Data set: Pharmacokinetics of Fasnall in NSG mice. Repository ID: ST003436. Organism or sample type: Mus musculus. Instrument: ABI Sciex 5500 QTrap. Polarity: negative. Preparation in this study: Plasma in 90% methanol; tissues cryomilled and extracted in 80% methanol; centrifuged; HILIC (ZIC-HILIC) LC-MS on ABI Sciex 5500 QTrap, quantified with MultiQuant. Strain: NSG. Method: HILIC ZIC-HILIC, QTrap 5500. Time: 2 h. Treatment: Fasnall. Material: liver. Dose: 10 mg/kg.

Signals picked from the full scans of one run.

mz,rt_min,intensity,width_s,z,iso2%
227.202,0.61,1.4e3,12,-,-
255.230,1.34,6.9e5,21,-,-
253.217,1.34,8.6e4,18,-,-
227.202,1.42,3.5e4,17,-,-
269.249,1.44,4.9e4,21,-,-
143.108,1.47,5.9e4,11,-,-
78.960,1.47,4.1e2,15,-,-
227.202,2.59,5.5e3,8,-,-
88.052,2.63,2.6e4,10,-,-
78.960,2.63,1.1e3,10,-,-
73.030,2.66,1.4e5,8,-,-
78.960,2.66,4.1e2,43,-,-
78.960,2.96,4.1e2,43,-,-
87.009,3.06,1.3e7,18,-,-
71.014,3.10,2.8e5,12,-,-
59.014,3.30,5.4e5,76,-,-
59.015,3.34,6.6e4,76,-,-
44.998,3.64,1.1e6,124,-,-
147.045,3.71,3.7e5,14,-,-
62.033,4.08,3.0e6,76,-,-
408.011,4.39,1.0e4,9,-,-
78.960,4.41,1.6e5,6,-,-
408.011,4.41,8.9e3,10,-,-
78.960,4.49,1.8e5,8,-,-
408.011,4.56,2.5e3,6,-,-
78.960,4.59,5.1e4,6,-,-
408.011,4.85,3.3e4,11,-,-
408.011,4.88,3.5e4,6,-,-
120.012,4.90,1.4e4,11,-,-
78.960,4.95,3.0e3,5,-,-
408.011,4.98,9.8e3,8,-,-
78.960,5.01,4.3e3,8,-,-
408.011,5.22,2.1e3,14,-,-
87.009,5.25,2.8e3,17,-,-
78.960,5.28,7.1e3,5,-,-
78.960,5.30,1.1e4,10,-,-
78.960,5.33,1.9e4,12,-,-
78.960,5.39,2.0e4,14,-,-
408.011,5.39,1.5e4,5,-,-
78.960,5.42,2.1e4,9,-,-
